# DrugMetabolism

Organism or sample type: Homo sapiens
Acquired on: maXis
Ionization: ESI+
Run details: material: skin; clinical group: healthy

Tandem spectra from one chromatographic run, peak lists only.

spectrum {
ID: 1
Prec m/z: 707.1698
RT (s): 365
101.0577 / 14
157.1020 / 6
225.0604 / 12
337.1094 / 7
338.1109 / 5
355.0896 / 7
356.0660 / 10
365.1354 / 100
366.1405 / 29
371.3160 / 5
407.3455 / 5
424.3612 / 6
447.1320 / 8
703.5237 / 8
704.4701 / 5
704.5320 / 6
705.5140 / 7
707.1661 / 57
}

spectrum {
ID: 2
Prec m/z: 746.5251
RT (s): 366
87.0393 / 54
101.0907 / 33
117.0890 / 54
157.0993 / 39
175.1336 / 52
186.1214 / 67
215.1407 / 73
331.2072 / 35
429.3703 / 27
430.3713 / 30
447.2919 / 44
505.3337 / 43
563.3742 / 30
621.4198 / 38
742.9929 / 58
743.5311 / 39
744.5349 / 31
744.8406 / 100
}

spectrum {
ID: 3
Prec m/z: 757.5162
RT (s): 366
108.0831 / 3
117.0896 / 7
206.1270 / 4
239.0993 / 3
247.1570 / 3
294.2358 / 3
302.2069 / 3
337.0979 / 3
353.2749 / 3
389.2790 / 3
411.3569 / 4
418.2898 / 3
445.0262 / 3
749.6338 / 3
753.5325 / 4
754.5399 / 6
755.6005 / 19
757.5200 / 100
}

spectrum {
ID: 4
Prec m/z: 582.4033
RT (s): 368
97.0956 / 11
113.0214 / 7
117.0833 / 10
124.0823 / 5
143.1037 / 5
177.0937 / 6
185.1767 / 5
281.2330 / 5
285.9543 / 5
364.3127 / 6
396.7047 / 6
413.0829 / 6
429.3761 / 6
430.3791 / 6
562.5127 / 6
579.4008 / 17
579.4924 / 8
582.4019 / 100
}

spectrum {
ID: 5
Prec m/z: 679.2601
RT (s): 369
99.0727 / 2
157.0982 / 2
331.2346 / 3
337.1055 / 31
338.1062 / 4
363.1690 / 2
365.1365 / 100
366.1386 / 22
367.1465 / 4
447.2925 / 5
466.7913 / 3
677.1198 / 4
677.3018 / 2
677.4952 / 12
}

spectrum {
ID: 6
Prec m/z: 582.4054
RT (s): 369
99.0404 / 8
169.1578 / 4
179.0713 / 6
221.2276 / 4
266.2603 / 4
267.1593 / 6
298.2485 / 7
365.3259 / 4
393.2558 / 5
395.3435 / 5
409.2622 / 4
541.3039 / 4
561.5043 / 5
562.5035 / 5
579.6619 / 11
580.4496 / 8
580.5137 / 5
582.4031 / 100
}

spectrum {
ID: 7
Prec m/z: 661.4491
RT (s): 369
108.0826 / 19
115.0656 / 10
117.0871 / 22
118.0889 / 10
164.1077 / 10
195.1146 / 10
199.1664 / 11
215.1821 / 11
347.2673 / 10
371.2461 / 17
411.3496 / 10
485.3319 / 11
495.2679 / 9
551.3281 / 9
575.9627 / 10
658.4999 / 32
659.4598 / 28
661.4460 / 100
}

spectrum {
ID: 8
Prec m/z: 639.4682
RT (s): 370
99.0759 / 26
117.0868 / 14
149.1289 / 22
157.1211 / 35
175.1342 / 19
325.1977 / 23
337.1099 / 32
428.2365 / 14
477.3238 / 14
559.4198 / 100
560.4225 / 23
561.4312 / 18
636.5286 / 16
636.9520 / 14
637.4668 / 23
637.5172 / 14
637.6393 / 18
639.4653 / 23
}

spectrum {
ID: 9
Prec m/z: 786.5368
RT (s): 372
159.1582 / 4
319.1784 / 7
325.7314 / 4
337.1038 / 11
365.1375 / 25
473.2901 / 4
570.5272 / 4
588.5333 / 4
782.6602 / 4
783.5322 / 21
783.6086 / 14
783.7131 / 4
783.8665 / 17
784.0535 / 5
784.2004 / 17
784.5340 / 16
784.6185 / 7
786.5383 / 100
}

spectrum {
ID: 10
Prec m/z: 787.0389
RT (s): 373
186.1234 / 4
317.8963 / 4
337.1084 / 3
365.1375 / 16
366.1383 / 4
449.1600 / 4
588.5510 / 4
617.4876 / 4
617.5292 / 3
634.4567 / 3
783.5423 / 11
783.5984 / 10
783.8785 / 12
784.1961 / 11
784.5695 / 7
784.6019 / 11
785.5316 / 23
787.0393 / 100
}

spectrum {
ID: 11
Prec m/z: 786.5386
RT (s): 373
137.0950 / 4
186.1244 / 3
222.1225 / 4
233.1742 / 4
265.1889 / 3
274.6980 / 4
337.1033 / 4
365.1405 / 4
505.3388 / 3
783.5439 / 19
783.5955 / 14
783.8676 / 7
784.0466 / 5
784.2001 / 6
784.5437 / 9
784.5922 / 6
784.8690 / 3
786.5372 / 100
}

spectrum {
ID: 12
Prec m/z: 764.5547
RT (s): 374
87.0404 / 24
101.0908 / 29
108.0822 / 50
115.0729 / 28
117.0873 / 53
137.1040 / 67
157.1210 / 74
166.1253 / 46
175.1310 / 100
195.1463 / 36
204.1541 / 24
233.1721 / 76
262.1935 / 51
291.2146 / 54
367.2762 / 22
425.3085 / 28
761.5583 / 22
761.5861 / 22
}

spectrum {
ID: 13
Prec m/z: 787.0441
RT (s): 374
85.0596 / 4
186.1236 / 6
273.1828 / 6
281.2751 / 5
302.2205 / 4
365.1332 / 8
427.3577 / 4
601.5621 / 3
783.5334 / 14
783.5856 / 10
783.6948 / 5
783.9177 / 7
784.0494 / 6
784.2035 / 7
784.5947 / 15
784.8760 / 5
785.5417 / 30
787.0411 / 100
}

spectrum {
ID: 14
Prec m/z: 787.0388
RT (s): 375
175.1379 / 4
186.1192 / 3
337.1055 / 4
365.1349 / 9
366.1395 / 5
445.2195 / 5
619.4806 / 6
725.7732 / 4
783.5421 / 10
783.6022 / 6
783.8714 / 10
784.2139 / 6
784.5595 / 17
784.5933 / 13
784.8868 / 4
784.9639 / 4
785.5270 / 25
787.0396 / 100
}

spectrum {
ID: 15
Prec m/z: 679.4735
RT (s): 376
101.0962 / 3
157.1030 / 4
157.1199 / 3
175.1290 / 3
247.8334 / 4
267.1753 / 4
337.1040 / 44
338.1101 / 8
365.1362 / 100
366.1407 / 21
367.1416 / 3
380.7472 / 3
409.2674 / 8
438.2870 / 5
438.7918 / 5
447.2777 / 3
603.4510 / 6
677.4619 / 5
}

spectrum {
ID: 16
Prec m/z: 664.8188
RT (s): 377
81.0657 / 15
87.0370 / 20
99.0764 / 19
108.0811 / 24
115.0759 / 18
117.0875 / 59
137.1033 / 24
157.1223 / 23
175.1313 / 100
233.1744 / 93
234.1737 / 16
291.2190 / 20
320.7358 / 27
337.1037 / 18
349.2560 / 28
551.3218 / 20
607.3982 / 15
662.4540 / 18
}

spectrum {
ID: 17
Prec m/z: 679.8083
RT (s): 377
115.0704 / 3
175.1276 / 4
186.1230 / 3
215.1405 / 4
247.8328 / 4
255.1552 / 3
331.2414 / 3
337.1033 / 38
338.1129 / 11
352.2272 / 3
365.1364 / 100
366.1410 / 25
380.2494 / 3
409.2614 / 7
438.2928 / 7
603.4460 / 6
676.4699 / 4
677.1208 / 4
}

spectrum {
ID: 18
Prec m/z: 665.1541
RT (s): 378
87.0368 / 16
99.0742 / 23
101.0932 / 17
108.0826 / 49
115.0732 / 15
117.0865 / 100
137.1034 / 23
157.1208 / 25
166.1252 / 35
175.1324 / 74
195.1456 / 17
233.1733 / 47
234.1755 / 16
262.1975 / 15
291.2177 / 31
495.2662 / 15
607.3945 / 15
663.4522 / 40
}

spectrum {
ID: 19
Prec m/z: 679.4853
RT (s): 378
117.0855 / 6
157.1211 / 5
248.1577 / 4
302.2074 / 3
337.1051 / 40
338.1046 / 5
365.1372 / 100
366.1380 / 22
367.1430 / 4
389.2529 / 6
438.7995 / 3
496.3316 / 5
496.8343 / 4
525.3459 / 6
525.8522 / 3
583.3853 / 3
603.4473 / 7
677.4485 / 7
}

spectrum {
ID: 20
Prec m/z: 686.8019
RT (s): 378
117.0867 / 9
137.0990 / 7
175.1313 / 10
203.0910 / 8
233.1743 / 8
291.1489 / 7
337.1107 / 9
496.3271 / 11
554.3699 / 10
603.4387 / 32
604.4481 / 9
632.8755 / 7
679.4581 / 9
683.5209 / 7
684.4943 / 9
684.6400 / 8
685.1121 / 7
686.8024 / 100
}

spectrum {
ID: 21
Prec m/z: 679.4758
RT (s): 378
81.0249 / 3
101.0893 / 4
157.1225 / 6
175.1292 / 3
206.1426 / 5
233.1711 / 5
248.1626 / 3
337.1055 / 44
338.1060 / 8
365.1368 / 100
366.1402 / 14
367.1474 / 3
380.7505 / 4
438.2916 / 5
467.3037 / 4
496.3287 / 4
563.3787 / 4
676.7875 / 3
}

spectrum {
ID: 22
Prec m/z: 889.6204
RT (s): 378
224.7969 / 4
229.1371 / 4
242.1425 / 3
307.1597 / 4
353.2361 / 3
363.1562 / 3
365.1362 / 6
372.3068 / 4
476.2964 / 3
511.3032 / 4
561.4677 / 3
686.8054 / 3
687.1484 / 4
885.6687 / 16
886.6974 / 4
887.5838 / 6
887.6797 / 12
889.6209 / 100
}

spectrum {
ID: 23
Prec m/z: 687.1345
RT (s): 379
99.0777 / 5
108.0817 / 12
116.9919 / 5
117.0866 / 13
175.1302 / 7
233.1694 / 7
366.1383 / 6
409.2793 / 7
411.3653 / 5
603.4499 / 5
679.4783 / 6
679.8049 / 7
683.4479 / 8
684.4995 / 6
684.6496 / 7
685.4344 / 19
685.5214 / 6
687.1324 / 100
}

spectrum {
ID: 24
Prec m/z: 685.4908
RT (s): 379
101.0944 / 43
117.0865 / 93
158.9771 / 40
194.1100 / 41
206.1347 / 73
233.1685 / 62
267.1757 / 58
283.2623 / 61
325.8988 / 43
337.0985 / 67
467.8087 / 51
493.4507 / 50
524.8456 / 44
603.4393 / 100
643.3336 / 50
680.4450 / 40
683.4365 / 39
683.5118 / 66
}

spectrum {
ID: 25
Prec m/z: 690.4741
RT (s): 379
108.0751 / 5
241.2297 / 6
247.8300 / 4
337.1108 / 8
592.8730 / 5
644.3676 / 6
663.5214 / 4
686.7976 / 70
686.8921 / 8
687.1379 / 100
687.2791 / 5
687.4696 / 84
687.5402 / 11
687.7999 / 48
688.1452 / 6
688.4878 / 4
688.5375 / 5
690.4709 / 25
}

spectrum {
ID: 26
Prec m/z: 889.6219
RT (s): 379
108.0823 / 3
167.0181 / 3
195.1037 / 3
215.1236 / 4
227.1949 / 3
244.2131 / 3
328.2194 / 3
335.2953 / 3
340.2428 / 4
429.0864 / 6
527.5065 / 3
722.8944 / 3
885.6533 / 8
886.3191 / 3
886.7078 / 5
887.6005 / 4
887.6607 / 10
889.6215 / 100
}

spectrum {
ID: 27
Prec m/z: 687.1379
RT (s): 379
117.0858 / 6
166.1267 / 8
204.1510 / 10
331.2344 / 5
365.1318 / 6
409.2814 / 7
425.3158 / 6
448.2999 / 5
554.3685 / 5
648.7108 / 5
666.6326 / 6
667.6476 / 6
683.4946 / 5
684.4788 / 8
684.6543 / 8
685.4261 / 30
685.4956 / 11
687.1365 / 100
}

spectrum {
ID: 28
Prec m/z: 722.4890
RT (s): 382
115.0732 / 6
117.0866 / 4
166.1237 / 5
383.1393 / 8
439.2014 / 16
495.2654 / 24
496.2640 / 9
551.3295 / 31
552.3319 / 8
607.3882 / 46
608.3922 / 14
608.4451 / 3
609.3972 / 3
663.4535 / 100
664.4565 / 40
665.4612 / 12
685.4283 / 23
686.4467 / 6
}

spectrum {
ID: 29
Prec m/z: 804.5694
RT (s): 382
81.0244 / 8
99.0756 / 17
117.0849 / 16
186.1234 / 7
215.1450 / 17
233.1742 / 8
235.1599 / 9
244.1649 / 16
271.1497 / 9
273.1867 / 21
331.2291 / 8
447.2961 / 9
503.3162 / 7
563.3790 / 9
621.4127 / 12
679.4633 / 8
801.5669 / 100
802.5770 / 59
}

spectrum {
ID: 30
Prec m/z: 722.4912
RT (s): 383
108.0816 / 4
117.0868 / 5
166.1242 / 5
175.1318 / 3
383.1412 / 5
439.2071 / 4
440.2096 / 4
495.2686 / 25
496.2701 / 7
551.3320 / 34
552.3311 / 12
607.3920 / 45
608.3946 / 22
663.4551 / 100
664.4579 / 42
665.4609 / 14
685.4383 / 21
686.4379 / 5
}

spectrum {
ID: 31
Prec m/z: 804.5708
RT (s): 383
101.0922 / 7
115.0706 / 6
117.0858 / 10
157.1212 / 6
175.1349 / 7
186.1195 / 8
215.1451 / 7
233.1708 / 8
273.1898 / 12
302.2079 / 9
331.7284 / 7
447.3001 / 9
505.3338 / 9
621.4223 / 7
800.5352 / 8
801.5667 / 100
802.5693 / 47
804.5808 / 6
}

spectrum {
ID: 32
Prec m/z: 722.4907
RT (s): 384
108.0833 / 4
117.0877 / 4
327.0799 / 4
383.1349 / 4
439.2006 / 8
440.2042 / 4
495.2651 / 22
496.2680 / 10
551.3285 / 37
552.3320 / 13
553.3379 / 4
607.3897 / 59
608.3951 / 20
609.4005 / 4
663.4535 / 100
664.4572 / 56
665.4568 / 7
685.4318 / 21
}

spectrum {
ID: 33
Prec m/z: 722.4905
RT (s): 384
175.1308 / 2
327.0812 / 2
383.1439 / 4
439.2052 / 13
440.2113 / 5
495.2655 / 24
496.2697 / 8
551.3288 / 40
552.3314 / 13
553.3275 / 2
607.3906 / 46
608.3965 / 22
609.4029 / 5
663.4535 / 100
664.4561 / 55
665.4609 / 13
685.4377 / 26
686.4341 / 6
}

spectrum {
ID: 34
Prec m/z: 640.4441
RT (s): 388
85.0977 / 10
195.0978 / 9
261.1263 / 11
263.1638 / 9
269.0142 / 9
283.2589 / 20
284.2717 / 11
313.2721 / 9
325.1957 / 30
406.2795 / 11
407.3908 / 9
543.2078 / 10
558.3461 / 9
570.3698 / 9
637.5202 / 18
638.5510 / 24
638.6003 / 12
640.4454 / 100
}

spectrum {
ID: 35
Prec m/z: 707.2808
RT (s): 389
97.0555 / 7
109.0963 / 12
125.1244 / 8
157.1198 / 14
166.1211 / 7
181.1095 / 8
215.0027 / 7
237.8044 / 9
337.0922 / 11
339.2452 / 7
365.1321 / 100
366.1377 / 18
376.2924 / 7
475.2797 / 7
606.0518 / 11
703.4991 / 8
704.4609 / 9
705.4868 / 10
}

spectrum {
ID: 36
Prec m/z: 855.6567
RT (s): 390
157.1185 / 19
172.1177 / 6
175.1259 / 11
272.0395 / 9
306.2216 / 6
320.7440 / 8
363.9259 / 7
467.8207 / 9
476.3370 / 6
547.4382 / 7
557.4191 / 6
564.3860 / 8
569.9484 / 7
685.4402 / 11
701.2754 / 11
819.8570 / 6
853.5898 / 6
855.6584 / 100
}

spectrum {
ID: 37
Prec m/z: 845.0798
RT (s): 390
115.0682 / 12
121.0604 / 10
129.0935 / 12
175.1359 / 12
196.1458 / 10
206.1398 / 10
289.1209 / 10
337.1030 / 21
337.1300 / 10
418.7826 / 10
505.3303 / 13
586.4262 / 10
677.0601 / 9
679.4683 / 14
760.4888 / 10
842.6378 / 13
843.5602 / 18
845.0801 / 100
}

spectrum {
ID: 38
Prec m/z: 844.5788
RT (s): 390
84.0532 / 6
108.0837 / 8
115.0743 / 10
117.0897 / 12
157.0827 / 7
206.1438 / 8
215.1338 / 6
361.2512 / 6
524.2927 / 6
826.0585 / 6
834.1616 / 6
840.6343 / 6
840.6813 / 10
841.6816 / 6
842.1044 / 9
842.5793 / 11
842.6398 / 6
844.5789 / 100
}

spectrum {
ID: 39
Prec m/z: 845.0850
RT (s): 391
117.0906 / 4
224.1712 / 5
230.8753 / 5
233.1736 / 9
243.1570 / 4
302.2168 / 5
307.2575 / 5
447.2847 / 5
537.0032 / 4
622.4072 / 5
797.5430 / 4
835.5996 / 5
841.5858 / 6
842.6114 / 7
843.0980 / 12
843.4076 / 4
843.5806 / 30
845.0846 / 100
}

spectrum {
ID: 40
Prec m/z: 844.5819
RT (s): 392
115.0739 / 2
157.1204 / 3
186.1218 / 4
273.1855 / 2
307.2654 / 2
327.1638 / 2
340.2345 / 2
365.1330 / 3
448.2946 / 4
475.2948 / 4
477.2178 / 3
532.0963 / 3
760.3387 / 2
841.5750 / 3
841.6231 / 3
842.0992 / 6
842.6359 / 6
844.5803 / 100
}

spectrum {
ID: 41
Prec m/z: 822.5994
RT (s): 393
99.0760 / 27
101.0919 / 20
117.0872 / 61
137.1023 / 33
157.1173 / 14
159.1352 / 15
166.1257 / 19
175.1314 / 100
195.1459 / 24
204.1553 / 39
233.1742 / 76
262.1948 / 46
271.2067 / 14
291.2162 / 52
320.2336 / 24
349.2592 / 26
407.3038 / 14
541.3856 / 15
}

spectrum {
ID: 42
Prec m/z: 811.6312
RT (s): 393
135.1234 / 6
137.1038 / 11
175.1334 / 15
204.1484 / 8
233.1772 / 6
283.1711 / 9
283.2614 / 9
283.2830 / 9
307.2534 / 9
331.7327 / 10
337.1094 / 7
407.3847 / 8
807.6633 / 8
808.0320 / 6
808.5456 / 11
809.6213 / 13
809.7012 / 11
811.6255 / 100
}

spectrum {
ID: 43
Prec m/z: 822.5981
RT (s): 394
87.0388 / 23
101.0925 / 25
108.0808 / 36
115.0726 / 22
117.0870 / 57
137.1030 / 27
157.1202 / 29
166.1270 / 24
175.1293 / 61
176.1355 / 17
204.1490 / 35
231.1588 / 25
233.1728 / 100
262.1994 / 47
291.2151 / 69
367.2641 / 15
407.3059 / 19
425.3142 / 30
}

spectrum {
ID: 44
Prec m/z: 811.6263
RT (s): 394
81.0268 / 9
87.0334 / 9
137.1031 / 9
175.1292 / 7
195.8026 / 6
265.0106 / 6
283.2603 / 7
337.1043 / 13
365.1385 / 6
387.0422 / 7
447.2921 / 7
679.4597 / 5
795.5458 / 6
808.5296 / 12
808.6862 / 7
809.6117 / 10
809.6829 / 6
811.6288 / 100
}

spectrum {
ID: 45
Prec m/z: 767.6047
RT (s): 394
79.0498 / 7
166.1213 / 8
245.1619 / 8
249.1576 / 7
272.2321 / 6
375.2091 / 7
389.2745 / 8
425.2978 / 9
764.1844 / 22
764.5436 / 18
764.6602 / 10
764.8527 / 10
765.0475 / 7
765.1915 / 14
765.5203 / 19
765.5643 / 15
765.6328 / 11
767.5976 / 100
}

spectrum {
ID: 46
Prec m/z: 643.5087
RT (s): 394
108.0820 / 6
123.0044 / 6
157.0883 / 7
171.0124 / 7
175.0672 / 7
177.0851 / 6
203.0208 / 7
237.1814 / 6
283.2644 / 10
359.2410 / 6
383.3232 / 7
409.3005 / 6
424.3699 / 9
587.3007 / 6
640.4383 / 12
641.2930 / 7
641.4724 / 6
643.5166 / 100
}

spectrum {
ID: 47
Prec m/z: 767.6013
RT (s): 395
108.0814 / 7
174.1216 / 6
178.9971 / 6
211.1893 / 6
227.1959 / 7
276.1850 / 9
284.2547 / 6
307.2620 / 7
326.2092 / 7
405.2760 / 6
583.4646 / 8
764.1940 / 23
764.5247 / 19
764.8566 / 7
765.2031 / 6
765.5337 / 15
765.6156 / 7
767.6031 / 100
}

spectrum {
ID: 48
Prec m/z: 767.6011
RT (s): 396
158.1231 / 8
175.1306 / 6
195.1291 / 6
213.0074 / 7
233.1804 / 6
271.8292 / 5
281.1502 / 6
284.2548 / 8
572.3916 / 6
764.1889 / 28
764.5196 / 11
764.6703 / 6
764.8489 / 10
765.1972 / 7
765.5303 / 17
765.5961 / 14
765.8410 / 10
767.6008 / 100
}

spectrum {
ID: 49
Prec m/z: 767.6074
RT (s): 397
169.0507 / 5
205.1054 / 7
229.0118 / 5
283.2620 / 10
307.2648 / 6
340.2218 / 6
421.2328 / 7
481.2839 / 6
510.4251 / 6
720.0258 / 6
763.8488 / 10
764.1974 / 10
764.5273 / 29
764.8489 / 7
765.1962 / 10
765.5207 / 6
765.5859 / 14
767.6031 / 100
}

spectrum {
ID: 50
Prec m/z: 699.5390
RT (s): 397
117.0871 / 14
174.0691 / 10
214.1391 / 10
256.1386 / 12
298.1476 / 11
301.2184 / 11
325.2130 / 10
389.2659 / 14
447.3021 / 12
467.8143 / 11
553.3517 / 10
553.8596 / 16
696.1331 / 11
696.4666 / 29
696.5364 / 16
697.3441 / 10
697.5563 / 17
699.5391 / 100
}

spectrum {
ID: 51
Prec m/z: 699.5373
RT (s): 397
95.0850 / 10
99.0759 / 15
146.1110 / 11
162.0975 / 8
175.1329 / 10
180.1830 / 8
215.1268 / 9
225.1134 / 8
270.1531 / 9
302.2063 / 8
306.2151 / 9
337.0993 / 9
399.2684 / 10
465.2860 / 10
525.8605 / 10
695.5925 / 9
697.5321 / 16
699.5383 / 100
}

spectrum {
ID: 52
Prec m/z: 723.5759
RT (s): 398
271.8400 / 7
301.2752 / 5
337.1587 / 5
439.2063 / 9
495.2647 / 10
503.3179 / 5
551.3282 / 10
607.3867 / 22
608.4115 / 7
662.8717 / 6
663.4553 / 44
664.4612 / 16
665.4470 / 9
672.7859 / 9
686.4432 / 8
721.4764 / 6
721.5746 / 7
723.5771 / 100
}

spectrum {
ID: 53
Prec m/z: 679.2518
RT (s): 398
117.0882 / 5
215.1501 / 2
227.1948 / 3
337.1053 / 32
338.1072 / 8
365.1367 / 100
366.1391 / 15
367.1419 / 3
677.5035 / 2
}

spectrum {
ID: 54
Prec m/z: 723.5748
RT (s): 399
175.1295 / 5
262.2530 / 6
337.1048 / 4
383.1392 / 4
406.3199 / 4
439.2038 / 4
440.2091 / 4
495.2737 / 5
551.3282 / 6
552.3291 / 4
607.3911 / 14
608.3944 / 5
663.4539 / 40
664.4482 / 16
685.4335 / 9
721.4583 / 5
721.5729 / 12
723.5748 / 100
}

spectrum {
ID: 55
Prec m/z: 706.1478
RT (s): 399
89.0561 / 4
115.0765 / 4
145.0985 / 4
166.1287 / 4
193.7722 / 6
247.8281 / 4
286.8697 / 5
365.1361 / 100
366.1420 / 27
367.1471 / 5
395.1652 / 4
419.2465 / 5
616.9886 / 4
674.1200 / 5
702.5038 / 6
703.4707 / 4
703.5562 / 4
706.1431 / 33
}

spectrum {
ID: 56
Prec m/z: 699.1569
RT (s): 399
99.0732 / 54
177.1207 / 56
267.1798 / 92
305.8734 / 63
337.1124 / 80
341.2082 / 56
365.1302 / 64
438.2844 / 59
447.2940 / 100
467.3191 / 64
496.8364 / 85
513.8632 / 58
545.3634 / 69
619.3958 / 64
679.4460 / 71
695.5727 / 63
697.1230 / 93
697.4618 / 92
}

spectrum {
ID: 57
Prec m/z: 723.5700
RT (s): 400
233.1747 / 6
262.2598 / 12
280.2651 / 4
307.2422 / 5
337.1007 / 7
495.2659 / 14
510.4561 / 5
551.3366 / 8
552.3350 / 4
607.3917 / 9
608.3970 / 8
663.4545 / 29
664.4539 / 11
665.4583 / 8
685.4316 / 10
708.5710 / 7
721.5644 / 11
723.5739 / 100
}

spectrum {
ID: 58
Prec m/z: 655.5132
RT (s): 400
131.0907 / 4
173.0751 / 6
214.1527 / 5
218.1328 / 6
250.2571 / 4
261.8986 / 4
272.6963 / 5
274.1909 / 4
337.1062 / 100
338.1072 / 86
339.1083 / 15
351.1668 / 4
385.3868 / 4
565.3765 / 4
652.6557 / 4
653.3497 / 4
653.7543 / 5
655.5167 / 51
}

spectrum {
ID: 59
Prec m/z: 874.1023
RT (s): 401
99.0759 / 10
108.0782 / 9
117.0925 / 9
157.1222 / 13
215.1425 / 7
227.1333 / 9
229.1391 / 10
233.1758 / 8
305.8860 / 10
309.2682 / 8
429.2823 / 9
438.8059 / 8
870.9640 / 8
871.1338 / 13
871.6077 / 11
871.6989 / 8
872.5924 / 45
874.0967 / 100
}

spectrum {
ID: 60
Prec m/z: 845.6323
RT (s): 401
111.0198 / 4
117.0890 / 11
155.0841 / 4
166.1246 / 5
171.1431 / 5
175.1346 / 9
177.1105 / 4
210.0795 / 4
282.2637 / 4
289.1991 / 4
341.1545 / 4
399.8548 / 4
475.2160 / 4
529.2499 / 4
643.3520 / 4
842.6732 / 6
843.6472 / 4
845.6296 / 100
}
